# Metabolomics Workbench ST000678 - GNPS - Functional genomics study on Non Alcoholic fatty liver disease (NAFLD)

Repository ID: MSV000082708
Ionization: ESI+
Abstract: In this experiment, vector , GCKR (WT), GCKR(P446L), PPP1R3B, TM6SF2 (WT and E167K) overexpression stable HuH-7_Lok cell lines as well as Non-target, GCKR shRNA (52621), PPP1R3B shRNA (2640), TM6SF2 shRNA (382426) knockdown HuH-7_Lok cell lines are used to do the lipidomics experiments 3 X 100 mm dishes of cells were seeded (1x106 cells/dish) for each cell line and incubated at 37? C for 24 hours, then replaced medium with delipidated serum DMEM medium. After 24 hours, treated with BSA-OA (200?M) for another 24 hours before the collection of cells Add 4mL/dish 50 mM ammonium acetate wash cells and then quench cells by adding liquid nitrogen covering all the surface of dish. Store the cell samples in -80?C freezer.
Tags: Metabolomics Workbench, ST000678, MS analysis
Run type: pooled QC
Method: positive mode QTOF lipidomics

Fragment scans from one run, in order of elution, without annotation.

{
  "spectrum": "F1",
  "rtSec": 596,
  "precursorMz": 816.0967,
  "peak_mz": [184.0709, 252.2734, 355.0608, 516.5123],
  "height": [48, 28, 33, 100]
}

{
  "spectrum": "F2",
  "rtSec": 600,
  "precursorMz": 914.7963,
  "peak_mz": [88.1126, 601.5215, 603.5350, 615.4957, 897.7548, 914.7867],
  "height": [4, 7, 100, 6, 21, 89]
}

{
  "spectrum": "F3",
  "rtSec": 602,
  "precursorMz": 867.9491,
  "peak_mz": [88.1122, 523.4847, 552.5117, 564.8154, 575.5038, 578.5038, 579.5244, 580.5284, 597.4884, 853.7661],
  "height": [63, 100, 31, 48, 31, 91, 53, 49, 89, 34]
}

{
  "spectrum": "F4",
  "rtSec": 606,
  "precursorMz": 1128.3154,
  "peak_mz": [221.0835, 281.0510, 295.1023, 341.0167, 355.0698, 429.0883, 503.1070, 577.1217, 1111.2882, 1128.3132],
  "height": [4, 5, 2, 3, 13, 14, 5, 2, 5, 100]
}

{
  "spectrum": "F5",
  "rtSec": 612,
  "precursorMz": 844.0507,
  "peak_mz": [509.4576, 549.5179, 573.4882, 575.5061],
  "height": [100, 52, 80, 53]
}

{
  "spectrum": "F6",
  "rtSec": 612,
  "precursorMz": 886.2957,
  "peak_mz": [563.4985, 564.5038, 580.8322, 581.8313, 582.8375, 588.4949, 612.4840, 613.8890, 867.8344, 886.2938],
  "height": [2, 5, 4, 52, 5, 2, 2, 24, 12, 100]
}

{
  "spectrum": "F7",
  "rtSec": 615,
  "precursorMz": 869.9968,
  "peak_mz": [233.1850, 265.2669, 573.4913, 575.4795, 575.5140, 577.5196, 597.4795, 599.5109, 603.5958, 853.7460],
  "height": [12, 19, 15, 12, 40, 12, 74, 12, 25, 100]
}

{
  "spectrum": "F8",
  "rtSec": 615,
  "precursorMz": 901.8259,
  "peak_mz": [599.5041, 600.5079, 601.5120, 602.5185, 603.5268, 604.5303, 605.5396, 606.5443, 866.7574, 884.7709],
  "height": [10, 40, 83, 100, 95, 82, 17, 12, 10, 86]
}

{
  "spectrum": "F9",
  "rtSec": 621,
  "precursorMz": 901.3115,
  "peak_mz": [577.5189, 578.5227, 579.5240, 600.5056, 601.5156, 602.5257, 603.5315, 604.5392, 627.5284, 883.7657],
  "height": [31, 69, 77, 20, 100, 44, 53, 19, 26, 33]
}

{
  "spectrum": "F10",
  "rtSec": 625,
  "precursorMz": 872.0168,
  "peak_mz": [573.4908, 574.4891, 575.4918, 575.5162, 576.4970, 577.5182, 599.5086, 835.8044, 854.7108, 855.7633],
  "height": [44, 40, 63, 100, 40, 83, 65, 48, 34, 67]
}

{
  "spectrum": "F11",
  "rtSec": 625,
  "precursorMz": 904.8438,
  "peak_mz": [601.5173, 602.5180, 603.5253, 604.5293, 605.5356, 606.5402, 607.5425, 869.7859, 887.7812],
  "height": [10, 30, 71, 100, 87, 53, 32, 3, 38]
}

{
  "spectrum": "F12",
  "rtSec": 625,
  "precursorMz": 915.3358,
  "peak_mz": [609.8661, 610.8719, 611.8784, 612.8844, 613.8904, 614.8875, 915.3317],
  "height": [6, 55, 56, 37, 15, 3, 100]
}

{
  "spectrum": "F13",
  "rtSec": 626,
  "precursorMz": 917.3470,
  "peak_mz": [611.8794, 612.8835, 613.8903, 614.8954, 914.4113, 917.3446],
  "height": [18, 98, 75, 12, 2, 100]
}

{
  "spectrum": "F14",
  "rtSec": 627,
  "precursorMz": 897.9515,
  "peak_mz": [551.5018, 552.5079, 576.5109, 577.5156, 599.5021, 600.5004, 601.5280, 624.5129, 880.7469, 881.7625],
  "height": [79, 62, 100, 81, 84, 75, 80, 85, 95, 92]
}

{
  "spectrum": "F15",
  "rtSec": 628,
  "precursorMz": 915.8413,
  "peak_mz": [59.0630, 610.8692, 611.8790, 612.8867, 613.8863, 614.8946, 618.5499, 633.6382, 897.8751, 898.8012],
  "height": [18, 44, 100, 78, 35, 3, 4, 4, 25, 5]
}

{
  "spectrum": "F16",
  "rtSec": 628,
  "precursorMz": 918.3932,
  "peak_mz": [612.8867, 613.8911, 614.8969],
  "height": [17, 100, 18]
}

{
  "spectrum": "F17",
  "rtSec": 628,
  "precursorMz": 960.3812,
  "peak_mz": [59.0635, 102.1279, 103.1349, 612.8684, 612.8938, 612.9213, 613.8928, 614.8972, 925.7746, 960.3869],
  "height": [4, 3, 1, 3, 2, 1, 14, 4, 1, 100]
}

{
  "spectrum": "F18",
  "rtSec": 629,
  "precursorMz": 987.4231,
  "peak_mz": [88.1130, 829.7188, 905.7552, 929.7827, 987.4215],
  "height": [11, 3, 77, 3, 100]
}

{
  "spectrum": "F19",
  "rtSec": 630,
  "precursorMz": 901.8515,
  "peak_mz": [577.5184, 578.5218, 600.5073, 601.5184, 602.5214, 603.5336, 604.5363, 606.5522, 628.5374, 884.7778],
  "height": [20, 35, 37, 58, 100, 46, 82, 19, 31, 54]
}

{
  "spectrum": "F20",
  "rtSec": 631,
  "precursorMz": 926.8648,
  "peak_mz": [315.2693, 577.5200, 601.5190, 603.5360, 625.5201, 627.5353, 629.5515, 653.5511, 891.7820, 909.7916],
  "height": [12, 81, 15, 60, 29, 100, 40, 75, 12, 95]
}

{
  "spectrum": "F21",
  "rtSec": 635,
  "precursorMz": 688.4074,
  "peak_mz": [369.3544, 369.3874, 671.4875],
  "height": [100, 11, 5]
}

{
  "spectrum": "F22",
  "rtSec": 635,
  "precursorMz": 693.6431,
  "peak_mz": [189.1592, 259.2415, 260.2415, 288.2780, 369.3528, 370.3549, 371.1921, 371.3578, 372.3620, 676.5878],
  "height": [2, 4, 2, 2, 28, 86, 2, 100, 43, 4]
}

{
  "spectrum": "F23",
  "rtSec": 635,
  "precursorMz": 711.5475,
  "peak_mz": [711.3951, 711.4792, 711.5043, 711.5403, 711.5703, 711.6141, 711.6380, 711.7321],
  "height": [9, 19, 3, 100, 36, 16, 16, 13]
}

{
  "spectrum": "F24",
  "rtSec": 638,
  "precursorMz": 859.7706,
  "peak_mz": [265.2588, 313.2733, 575.4907, 575.5146, 577.5192, 579.5323, 603.5391, 605.5687, 841.7783, 859.7676],
  "height": [1, 1, 2, 2, 29, 8, 21, 1, 2, 100]
}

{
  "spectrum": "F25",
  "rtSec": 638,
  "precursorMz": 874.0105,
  "peak_mz": [573.4802, 575.5090, 576.5048, 577.5100, 577.5279, 599.5039, 600.5117, 601.5129, 602.5200, 856.7621],
  "height": [19, 47, 100, 18, 14, 46, 71, 25, 14, 45]
}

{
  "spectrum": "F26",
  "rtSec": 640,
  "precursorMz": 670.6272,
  "peak_mz": [162.1350, 235.2293, 369.3490, 369.3684, 370.3541, 371.3575, 372.3630, 373.3642, 653.6106, 670.6331],
  "height": [5, 4, 7, 4, 56, 100, 86, 29, 4, 90]
}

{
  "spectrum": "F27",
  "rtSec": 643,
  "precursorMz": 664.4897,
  "peak_mz": [367.3322, 369.3517, 370.3529, 496.2673, 551.3401, 552.3325, 608.3922, 629.5162, 629.5469, 664.4969],
  "height": [3, 100, 3, 13, 5, 3, 19, 5, 4, 4]
}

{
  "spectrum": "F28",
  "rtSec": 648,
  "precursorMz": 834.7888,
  "peak_mz": [537.5200, 537.5471, 561.5190, 563.5233, 563.5519, 575.4972, 817.8043, 817.8386, 817.8564, 834.7819],
  "height": [39, 8, 46, 15, 8, 16, 19, 13, 9, 100]
}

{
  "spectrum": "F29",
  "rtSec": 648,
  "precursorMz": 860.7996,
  "peak_mz": [561.5253, 563.5385, 565.5669, 575.5095, 587.5371, 589.5463, 601.5211, 601.5391, 843.7491, 843.7908],
  "height": [59, 100, 13, 15, 88, 19, 17, 9, 17, 23]
}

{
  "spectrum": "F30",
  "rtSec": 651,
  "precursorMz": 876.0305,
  "peak_mz": [575.5015, 576.5034, 577.5226, 578.5227, 601.5189, 602.5191, 603.5203, 603.5417, 604.5271, 858.7645],
  "height": [48, 93, 57, 84, 43, 100, 7, 12, 14, 21]
}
